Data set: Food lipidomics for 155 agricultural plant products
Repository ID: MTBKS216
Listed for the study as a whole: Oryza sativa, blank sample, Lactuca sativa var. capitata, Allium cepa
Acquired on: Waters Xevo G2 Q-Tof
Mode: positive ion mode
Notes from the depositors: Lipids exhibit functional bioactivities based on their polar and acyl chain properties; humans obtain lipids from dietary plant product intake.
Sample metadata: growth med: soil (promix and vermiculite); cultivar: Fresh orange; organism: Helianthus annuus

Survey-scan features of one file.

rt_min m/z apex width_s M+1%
9.02 904.839 5.6e2 3 -
9.02 864.791 5.6e2 5 -
9.02 707.641 5.0e2 3 -
9.02 688.500 4.8e2 3 -
9.02 128.111 3.7e2 3 -
9.02 636.668 3.5e2 2 -
9.02 715.536 3.4e2 2 -
9.02 114.094 3.3e2 4 -
9.02 778.532 3.1e2 3 -
9.03 715.508 4.5e2 4 -
9.03 118.089 3.5e2 3 -
9.03 673.477 3.1e2 2 -
9.03 1022.891 8.1e2 2 88
9.03 183.147 6.8e2 2 -
9.03 734.672 6.8e2 6 -
9.03 941.847 5.1e2 3 -
9.03 338.341 4.2e2 2 -
9.03 167.037 4.1e2 2 -
9.03 749.751 3.8e2 2 -
9.03 750.793 3.4e2 3 -
9.03 171.150 3.1e2 3 -
9.04 575.495 5.4e2 2 -
9.04 828.767 5.0e2 2 -
9.04 894.530 3.3e2 3 -
9.04 790.738 6.5e2 2 -
9.04 706.651 5.8e2 3 -
9.04 736.753 4.6e2 1 -
9.04 731.759 4.3e2 1 -
9.04 537.444 3.9e2 2 -
9.05 940.828 6.6e2 3 63
9.05 865.811 6.1e2 4 -
9.05 139.124 4.3e2 3 -
9.05 392.281 3.9e2 2 -
9.05 149.936 3.2e2 3 -
9.05 1023.911 8.3e2 3 -
9.05 395.372 7.0e2 5 40
9.05 129.104 4.8e2 4 -
9.05 864.818 4.2e2 5 -
9.05 942.848 4.2e2 3 -
9.05 1024.895 8.9e2 1 -
9.05 1022.884 8.5e2 4 -
9.05 749.774 5.1e2 2 -
9.05 736.725 3.4e2 3 -
9.06 688.492 5.1e2 2 -
9.06 199.171 3.2e2 1 -
9.06 930.856 4.9e2 4 -
9.06 694.633 3.5e2 2 -
9.07 149.931 8.1e2 7 -
9.07 716.519 5.2e2 4 -
9.07 395.359 5.1e2 2 -
9.07 410.377 4.1e2 2 -
9.07 871.566 1.0e3 8 -
9.07 690.511 9.0e2 2 36
9.07 1022.899 7.6e2 2 -
9.07 695.463 4.7e2 3 -
9.08 409.382 4.7e2 2 -
9.08 546.513 3.1e2 2 -
9.09 691.498 5.2e2 3 -
9.09 736.742 3.3e2 2 -
9.09 279.160 5.1e2 2 -
9.09 731.757 3.7e2 2 -
9.09 429.371 3.1e2 2 -
9.09 147.931 8.7e2 9 -
9.09 894.542 8.1e2 4 -
9.09 111.091 5.0e2 4 -
9.10 902.818 1.3e3 3 -
9.10 871.575 1.0e3 3 -
9.10 693.609 3.3e2 2 -
9.10 392.286 3.2e2 4 -
9.10 956.861 4.8e2 2 58
9.10 692.651 4.7e2 2 -
9.10 111.095 4.5e2 2 -
9.10 118.086 3.9e2 1 -
9.10 167.035 3.4e2 3 -
9.11 537.437 7.2e2 4 -
9.11 829.788 3.8e2 2 -
9.11 392.277 3.6e2 2 -
9.11 536.431 9.6e2 3 -
9.11 969.865 6.1e2 6 -
9.11 706.648 3.8e2 3 -
9.11 710.463 3.4e2 4 -
9.11 183.153 3.1e2 2 -
9.12 714.510 1.1e3 9 -
9.12 149.934 6.5e2 2 -
9.12 740.697 5.3e2 1 -
9.12 782.571 3.8e2 3 -
9.13 930.837 1.1e3 5 -
9.13 688.473 5.8e2 2 -
9.13 114.093 3.3e2 5 -
9.13 872.591 6.5e2 2 -
9.13 279.163 4.9e2 2 -
9.13 692.520 4.7e2 2 -
9.13 758.554 3.6e2 2 -
9.13 716.503 3.3e2 3 -
9.13 673.475 4.3e2 3 -
9.13 737.746 3.6e2 2 -
9.13 130.050 3.4e2 1 -
9.14 970.883 7.7e2 2 59
9.14 169.131 5.3e2 7 -
9.14 713.498 4.4e2 6 -
9.14 692.635 3.8e2 3 -
9.14 903.835 3.6e2 2 -
9.14 955.847 4.5e2 3 -
9.14 338.347 4.0e2 5 -
9.15 829.764 1.5e3 3 -
9.15 736.756 5.5e2 4 -
9.15 715.496 3.6e2 1 -
9.15 536.438 1.1e3 5 47
9.15 717.439 3.6e2 4 -
9.15 780.561 3.2e2 3 -
9.16 712.478 6.2e2 2 -
9.16 970.858 5.4e2 3 -
9.16 747.619 3.2e2 2 -
9.16 690.504 1.4e3 15 -
9.16 536.446 5.6e2 2 -
9.16 1351.363 5.5e2 2 -
9.16 575.498 3.8e2 2 -
9.16 782.552 3.6e2 2 -
9.17 409.378 5.2e2 6 -
9.17 759.549 3.5e2 2 -
9.18 756.551 4.6e2 2 -
9.18 830.791 4.0e2 3 -
9.18 688.472 3.1e2 2 -
9.18 712.489 8.4e2 5 -
9.18 695.464 4.6e2 2 -
9.18 713.516 3.4e2 1 -
9.19 784.571 6.2e2 2 -
9.19 716.539 3.9e2 2 -
9.19 871.563 9.7e2 5 71
9.19 149.024 9.0e2 25 -
9.19 190.962 7.0e2 3 -
9.19 383.367 5.4e2 3 -
9.19 854.771 3.3e2 2 -
9.20 714.498 1.0e3 2 36
9.20 188.959 8.4e2 8 -
9.20 893.507 5.8e2 2 -
9.20 689.495 5.1e2 2 -
9.20 790.731 3.6e2 2 -
9.20 1036.867 3.1e2 5 -
9.20 758.561 4.6e2 5 -
9.20 537.446 3.3e2 2 -
9.20 681.634 6.0e2 3 -
9.21 871.573 1.0e3 7 -
9.21 780.547 6.0e2 2 -
9.21 169.135 5.4e2 6 -
9.21 1004.838 3.8e2 3 76
9.21 170.130 9.7e2 6 -
9.21 853.799 9.4e2 2 51
9.21 966.857 8.3e2 3 85
9.21 1354.398 4.0e2 2 -
9.22 680.629 8.1e2 5 -
9.22 695.454 6.8e2 4 -
9.22 599.484 4.9e2 2 -
9.22 1109.915 3.5e2 3 -
9.22 872.580 8.1e2 4 -
9.22 893.545 7.2e2 8 -
9.22 111.093 5.9e2 1 -
9.23 1035.882 9.1e2 3 -
9.23 537.439 4.9e2 1 -
9.24 190.959 6.6e2 16 -
9.24 1108.944 5.2e2 4 -
9.24 748.609 7.7e2 4 -
9.24 967.837 3.4e2 3 -
9.24 996.837 8.5e2 2 -
9.24 692.647 5.3e2 3 -
9.24 1050.936 4.8e2 3 -
9.24 852.815 4.6e2 3 -
9.24 118.086 4.3e2 2 -
9.24 610.646 3.4e2 5 -
9.25 384.377 5.5e2 3 -
9.25 713.494 5.3e2 4 -
9.25 1083.707 5.1e2 7 61
9.25 188.954 4.6e2 2 -
9.25 1052.941 3.9e2 3 -
9.26 692.620 6.1e2 4 -
9.26 1004.855 4.2e2 2 -
9.26 129.103 3.8e2 4 -
9.26 1050.916 8.8e2 2 -
9.26 747.605 8.7e2 6 -
9.26 694.635 3.6e2 8 -
9.26 880.833 3.3e2 1 -
9.26 593.621 3.2e2 4 -
9.26 1022.875 3.2e2 5 -
9.27 712.483 1.1e3 6 -
9.27 957.853 3.4e2 3 -
9.28 996.888 9.9e2 4 -
9.28 995.871 1.4e3 4 -
9.28 758.577 6.3e2 7 -
9.28 1081.710 5.2e2 5 -
9.28 715.516 3.7e2 3 -
9.29 878.819 9.1e2 6 -
9.29 690.510 1.0e3 5 -
9.29 536.444 8.8e2 5 -
9.29 879.799 3.7e2 5 57
9.30 831.722 4.5e2 4 -
9.30 759.571 4.1e2 2 -
9.30 183.146 3.3e2 6 -
9.30 395.364 4.1e2 3 -
9.30 873.575 3.1e2 3 -
9.31 713.496 5.8e2 1 -
